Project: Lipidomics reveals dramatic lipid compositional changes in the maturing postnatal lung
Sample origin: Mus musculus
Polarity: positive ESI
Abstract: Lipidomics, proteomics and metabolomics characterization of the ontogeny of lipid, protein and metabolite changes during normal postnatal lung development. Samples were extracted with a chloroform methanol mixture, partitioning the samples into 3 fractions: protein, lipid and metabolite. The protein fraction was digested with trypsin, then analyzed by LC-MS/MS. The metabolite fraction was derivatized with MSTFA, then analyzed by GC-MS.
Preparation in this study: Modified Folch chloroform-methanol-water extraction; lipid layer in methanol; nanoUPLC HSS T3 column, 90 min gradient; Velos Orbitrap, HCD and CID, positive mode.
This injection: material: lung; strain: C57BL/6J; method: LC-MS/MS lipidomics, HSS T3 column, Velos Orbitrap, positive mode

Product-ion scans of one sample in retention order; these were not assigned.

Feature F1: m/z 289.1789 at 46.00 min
123.080 6%
135.094 11%
149.149 5%
151.073 7%
163.138 8%
165.024 8%
173.188 5%
191.152 6%
192.209 5%
197.143 5%
207.034 5%
229.242 30%
230.190 6%
231.110 5%
232.199 7%
247.248 18%
271.211 100%
272.173 23%

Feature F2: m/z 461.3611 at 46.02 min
83.105 13%
85.078 42%
99.099 44%
141.063 73%
148.919 8%
155.049 36%
167.011 11%
184.086 2%
289.069 65%
303.063 49%
307.147 100%
321.185 81%
403.412 2%
405.153 2%
419.435 3%
429.403 5%
443.253 7%
444.365 3%

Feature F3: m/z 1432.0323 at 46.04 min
678.501 72%
679.592 2%
692.547 9%
704.641 7%
728.512 7%
742.602 1%
754.545 100%
755.209 3%
768.628 13%
839.678 1%
861.540 5%
911.622 1%
937.547 6%
1372.993 5%

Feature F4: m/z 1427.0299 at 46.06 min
540.539 21%
543.030 18%
664.647 12%
678.533 59%
679.641 69%
701.553 34%
705.580 11%
722.753 14%
723.606 33%
726.469 73%
746.759 9%
748.610 100%
749.636 72%
762.864 17%
873.708 9%
909.701 29%
1174.722 39%
1367.957 19%

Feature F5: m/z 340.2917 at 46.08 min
109.127 12%
110.131 7%
112.110 7%
121.120 9%
122.117 9%
135.126 8%
136.169 9%
149.012 6%
150.091 8%
163.199 6%
182.233 6%
247.298 6%
248.229 40%
265.267 13%
266.211 100%
294.988 6%
322.267 21%
323.210 9%

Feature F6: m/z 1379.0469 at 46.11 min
678.511 83%
679.417 2%
683.645 3%
692.562 8%
700.629 2%
701.556 67%
702.554 1%
715.591 4%
763.639 1%
781.602 2%
802.503 2%
861.572 100%
862.525 3%
884.630 2%
887.628 1%
1319.995 2%

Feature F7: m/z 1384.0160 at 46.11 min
678.572 77%
679.537 91%
680.533 34%
692.554 10%
693.546 14%
694.555 4%
704.565 68%
705.560 100%
706.545 46%
718.563 10%
719.568 14%
720.557 8%
861.686 4%
862.615 6%
887.603 4%
888.610 8%
1324.004 4%
1324.977 7%

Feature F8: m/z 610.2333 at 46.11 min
99.000 1%
104.106 47%
105.110 10%
124.999 4%
184.072 100%
185.075 21%
186.076 4%
192.140 1%
221.082 2%
237.076 1%
285.008 3%
355.068 7%
383.774 1%
427.413 1%
433.008 1%
537.963 1%
591.452 9%
592.451 2%

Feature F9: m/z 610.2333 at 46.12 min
184.032 21%
184.998 4%
186.050 1%
236.996 1%
281.090 1%
355.058 18%
533.175 6%
590.694 2%
591.512 100%
592.542 40%

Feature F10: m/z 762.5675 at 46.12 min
184.036 39%
185.071 4%
339.367 3%
376.251 3%
450.316 3%
496.480 2%
575.612 2%
576.511 2%
577.553 12%
603.589 12%
609.630 3%
621.536 100%
622.266 3%
702.416 5%
704.516 53%
719.329 2%
744.598 8%
762.557 2%

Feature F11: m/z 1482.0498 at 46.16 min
678.529 26%
679.545 23%
704.540 82%
705.528 69%
718.555 12%
719.536 9%
778.543 94%
779.526 100%
792.537 12%
793.622 14%
804.554 33%
805.547 42%
818.664 5%
819.597 5%
887.619 5%
961.608 5%
962.690 6%
1423.966 11%

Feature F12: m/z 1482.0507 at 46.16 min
678.530 21%
692.562 3%
704.545 82%
705.427 1%
718.535 10%
778.581 100%
779.537 3%
780.549 2%
792.635 12%
804.551 31%
805.304 1%
818.660 4%
861.578 1%
863.771 1%
887.674 4%
961.678 6%
987.623 2%
1422.995 6%
